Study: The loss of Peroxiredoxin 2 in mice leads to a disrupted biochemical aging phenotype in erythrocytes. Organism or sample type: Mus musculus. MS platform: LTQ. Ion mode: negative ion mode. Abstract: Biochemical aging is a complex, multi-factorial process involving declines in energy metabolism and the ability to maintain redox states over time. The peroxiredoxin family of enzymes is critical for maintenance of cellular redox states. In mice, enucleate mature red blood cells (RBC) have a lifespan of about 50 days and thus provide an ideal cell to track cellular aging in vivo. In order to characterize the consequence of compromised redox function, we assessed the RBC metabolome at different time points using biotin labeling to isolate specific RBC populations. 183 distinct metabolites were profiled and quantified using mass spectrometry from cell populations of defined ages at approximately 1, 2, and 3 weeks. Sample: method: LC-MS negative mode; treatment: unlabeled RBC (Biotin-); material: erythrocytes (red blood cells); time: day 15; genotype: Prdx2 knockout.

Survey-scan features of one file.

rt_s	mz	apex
33	364.8	2.2e4
33	265.0	3.0e5
33	132.1	6.4e4
33	530.8	3.7e4
33	339.0	2.1e4
34	191.0	3.4e4
34	185.1	2.7e4
35	362.8	2.4e4
35	354.1	1.8e4
36	289.1	6.7e4
36	386.9	4.4e4
36	484.7	3.5e4
36	130.1	2.3e4
36	684.3	1.8e4
37	195.0	3.9e5
37	292.9	2.2e5
37	390.6	2.0e5
37	143.0	1.4e5
37	488.5	1.2e5
37	586.4	5.4e4
37	117.1	2.7e4
37	582.6	2.3e4
37	171.1	2.1e4
37	506.1	2.0e4
37	157.0	2.5e4
38	611.1	1.9e5
38	708.8	1.3e5
38	305.1	1.2e5
38	146.1	5.0e4
38	806.7	3.4e4
38	133.0	2.5e5
38	207.0	2.9e4
38	230.1	2.4e4
39	195.9	7.3e4
39	193.7	5.5e4
39	132.1	5.1e4
39	462.3	4.0e4
39	197.8	3.5e4
39	182.0	2.8e4
39	141.0	2.6e4
39	168.0	2.0e4
39	355.3	1.7e4
39	464.4	4.5e4
39	462.5	3.6e4
39	514.9	3.3e4
39	565.1	2.8e4
39	461.6	2.7e4
40	99.1	1.8e5
40	200.9	2.2e4
40	119.0	1.1e5
40	633.2	6.9e4
40	109.0	3.0e4
40	215.0	2.9e4
40	111.0	2.9e4
41	305.2	1.8e5
41	671.1	5.2e4
41	650.2	5.0e4
41	137.0	4.8e4
41	346.9	4.5e4
41	218.9	4.4e4
41	687.3	3.3e4
41	613.2	3.2e4
41	388.7	3.0e4
41	127.1	3.0e4
41	202.9	2.8e4
41	458.4	2.5e4
41	528.6	2.5e4
41	334.7	2.4e4
41	548.4	2.4e4
41	250.8	2.4e4
41	434.6	2.4e4
41	412.4	2.3e4
41	783.0	2.2e4
41	605.4	2.2e4
41	440.7	2.1e4
41	664.4	2.0e4
41	465.8	2.0e4
41	725.3	1.9e4
41	655.1	1.9e4
41	518.5	1.9e4
41	221.1	1.8e4
41	362.1	1.8e4
41	487.6	1.8e4
41	525.5	1.8e4
41	503.0	1.7e4
41	340.6	1.7e4
41	601.9	1.7e4
41	524.4	1.6e4
41	145.0	3.8e5
41	244.8	2.1e5
41	135.0	1.5e5
41	260.8	1.3e5
41	360.6	1.1e5
41	125.1	8.9e4
41	366.6	8.3e4
41	382.6	8.0e4
41	466.5	5.6e4
41	328.7	5.2e4
41	266.8	5.1e4
41	163.0	4.2e4
41	404.6	4.1e4
41	450.5	3.6e4
41	350.6	3.5e4
41	484.6	2.9e4
41	582.5	2.9e4
41	595.9	2.9e4
41	427.9	2.8e4
41	362.7	2.7e4
41	688.3	2.7e4
41	646.5	2.6e4
41	546.2	2.5e4
41	540.6	2.5e4
41	671.6	2.5e4
41	727.4	2.5e4
41	520.4	2.5e4
41	558.4	2.5e4
41	550.5	2.5e4
41	522.6	2.5e4
41	272.8	2.4e4
41	532.8	2.4e4
41	447.9	2.4e4
41	490.6	2.4e4
41	614.3	2.4e4
41	604.6	2.4e4
41	587.7	2.3e4
41	568.1	2.3e4
41	533.7	2.3e4
41	674.4	2.3e4
41	588.5	2.2e4
41	500.6	2.2e4
41	420.7	2.2e4
41	574.6	2.2e4
41	626.6	2.2e4
41	670.6	2.2e4
41	631.7	2.2e4
41	589.6	2.1e4
41	600.5	2.1e4
41	189.1	2.1e4
41	615.2	2.1e4
41	647.6	2.1e4
41	551.7	2.1e4
41	320.7	2.0e4
41	472.5	2.0e4
41	429.9	2.0e4
41	668.2	2.0e4
41	620.6	2.0e4
41	474.6	1.9e4
41	428.9	1.9e4
41	521.5	1.9e4
41	406.7	1.9e4
41	563.6	1.9e4
41	676.5	1.8e4
41	502.5	1.8e4
41	708.3	1.8e4
41	744.1	1.8e4
41	694.3	1.7e4
41	661.1	1.7e4
41	478.6	1.7e4
41	539.6	1.7e4
41	625.7	1.7e4
41	609.4	1.7e4
41	742.0	1.7e4
41	442.7	1.6e4
42	161.0	3.9e5
42	228.8	1.0e5
42	344.6	9.2e4
42	426.1	8.2e4
42	282.7	5.4e4
42	129.1	4.5e4
42	665.8	3.8e4
42	634.2	3.1e4
42	553.7	2.9e4
42	566.2	2.9e4
42	669.5	2.6e4
42	498.5	2.4e4
42	682.7	2.4e4
42	607.6	2.4e4
42	693.9	2.4e4
42	638.6	2.3e4
42	620.0	2.3e4
42	536.8	2.3e4
42	752.8	2.3e4
42	262.9	2.2e4
42	820.5	2.2e4
42	784.4	2.1e4
42	709.6	2.1e4
42	688.7	2.0e4
42	468.6	2.0e4
42	751.8	1.9e4
42	519.4	1.8e4
42	675.5	1.8e4
42	561.6	1.8e4
42	560.1	1.8e4
42	837.3	1.8e4
42	713.0	1.8e4
42	702.5	1.7e4
42	689.6	1.7e4
42	662.7	1.7e4
42	124.1	3.4e4
42	407.8	2.9e4
42	485.7	2.8e4
42	453.7	2.5e4
42	491.6	2.5e4
42	737.0	2.3e4
42	569.6	2.2e4
42	246.9	2.1e4
42	717.7	2.1e4
42	591.4	2.1e4
42	803.3	2.0e4
42	656.0	1.9e4
42	667.5	1.9e4
42	677.6	1.9e4
42	769.3	1.9e4
42	368.7	1.8e4
42	738.8	1.7e4
42	516.5	1.7e4
42	686.7	1.7e4
42	629.6	1.7e4
42	859.8	1.6e4
42	185.3	2.7e5
42	270.0	1.1e5
42	222.1	6.1e4
42	369.8	4.8e4
42	307.9	4.4e4
42	224.1	3.3e4
42	150.3	2.9e4
42	323.9	2.8e4
42	636.2	2.3e4
42	569.3	2.3e4
42	684.8	2.2e4
42	578.7	2.2e4
42	167.1	2.1e4
42	707.6	2.1e4
42	556.2	2.1e4
42	810.5	2.0e4
42	719.9	2.0e4
42	596.8	2.0e4
42	493.7	1.9e4
42	636.7	1.9e4
42	660.1	1.9e4
42	772.8	1.8e4
42	585.5	1.8e4
42	680.0	1.7e4
42	914.8	1.7e4
42	692.7	1.7e4
43	186.1	1.1e6
43	232.1	2.5e5
43	285.9	1.6e5
43	373.1	9.9e4
43	411.0	9.8e4
43	372.1	5.7e4
43	231.1	5.5e4
43	268.0	5.3e4
43	269.2	5.2e4
43	385.8	4.1e4
43	395.1	4.1e4
43	410.1	4.0e4
43	510.7	3.7e4
43	594.8	3.3e4
43	184.2	3.2e4
43	260.2	3.1e4
43	229.9	2.9e4
43	494.8	2.7e4
43	700.5	2.5e4
43	456.8	2.5e4
43	632.6	2.4e4
43	391.8	2.3e4
43	597.6	2.1e4
43	252.1	2.0e4
43	183.1	1.9e4
43	693.4	1.9e4
43	903.5	1.8e4
43	797.4	1.8e4
43	291.9	1.7e4
43	756.2	1.7e4
43	695.2	1.7e4
43	773.9	1.7e4
43	893.9	1.7e4
43	150.9	4.1e5
43	106.5	6.5e4
43	149.0	5.6e4
43	276.1	5.3e4
43	285.1	4.5e4
43	179.1	3.6e4
43	133.1	2.4e4
43	313.9	2.3e4
43	594.0	2.3e4
43	122.3	2.3e4
43	323.2	2.0e4
43	678.9	1.9e4
43	245.9	1.7e4
43	353.9	1.7e4
43	471.7	1.7e4
44	469.6	5.2e4
44	244.2	2.8e4
44	384.8	2.3e4
44	254.1	1.8e4
44	575.7	1.7e4
44	678.1	1.7e4
44	610.2	1.7e4
44	128.2	2.2e4
44	103.2	1.7e4
45	344.1	4.2e4
45	328.1	2.7e4
46	306.1	2.9e5
46	173.1	6.5e4
46	130.1	2.5e4
47	346.1	3.1e5
47	355.1	3.8e4
47	354.2	1.7e4
47	207.8	3.7e4
49	228.0	4.5e4
50	113.1	2.6e4
57	263.8	3.7e4
60	127.1	3.0e4
67	196.9	1.9e4
67	151.1	4.0e5
67	302.9	1.7e4
71	455.0	2.9e4
73	135.0	3.6e4
77	168.0	8.1e4
79	661.8	2.1e5
82	243.1	5.4e4
84	218.1	5.1e4
85	133.2	8.3e5
85	179.0	3.5e4
85	194.8	2.7e4
85	122.4	1.7e4
86	224.2	1.7e4
87	105.2	2.3e4
88	107.0	1.3e5
91	138.1	6.9e4
104	121.1	1.0e5
107	435.1	5.3e4
109	189.1	1.8e4
113	240.1	3.8e4
114	435.1	2.8e4
114	172.1	5.9e5
114	217.9	2.3e4
114	233.8	1.9e4
129	208.1	1.8e6
129	417.0	2.8e5
129	253.9	9.3e4
129	625.8	6.3e4
129	253.2	2.4e4
129	207.2	1.3e5
129	416.4	7.3e4
132	359.1	2.3e4
152	115.2	2.4e4
159	122.9	9.0e4
165	171.2	1.7e4
166	178.1	1.6e4
167	106.5	1.8e4
172	213.0	6.9e4
172	274.8	4.8e4
174	419.1	1.7e4
174	198.1	2.5e6
174	200.1	7.7e5
174	396.8	1.5e5
174	398.8	9.4e4
174	243.8	7.1e4
174	259.7	5.5e4
174	245.8	2.4e4
174	233.9	2.0e4
185	226.1	1.8e4
188	462.2	1.7e4
188	242.0	4.3e5
188	244.0	4.1e5
188	486.7	3.4e4
188	488.7	2.1e4
188	484.6	2.1e4
188	486.0	1.7e4
199	122.4	1.9e4
206	106.5	2.4e4
210	106.5	2.0e4
219	143.2	4.4e4
222	106.5	2.3e4
229	281.2	4.2e4
236	150.1	1.7e4
243	158.3	4.3e6
243	157.4	6.6e5
243	204.1	4.7e4
243	314.9	2.4e4
244	156.4	4.6e4
244	301.7	2.0e4
246	143.2	1.5e5
246	604.1	5.1e4
256	253.1	1.9e4
256	122.4	2.1e4
262	512.2	5.4e4
262	229.1	3.3e4
267	347.9	2.8e4
273	211.1	2.8e4
276	157.2	1.1e5
279	293.1	1.9e5
281	243.2	3.7e5
281	288.9	1.8e4
283	375.1	2.6e4
284	305.2	4.4e4
284	122.4	1.9e4
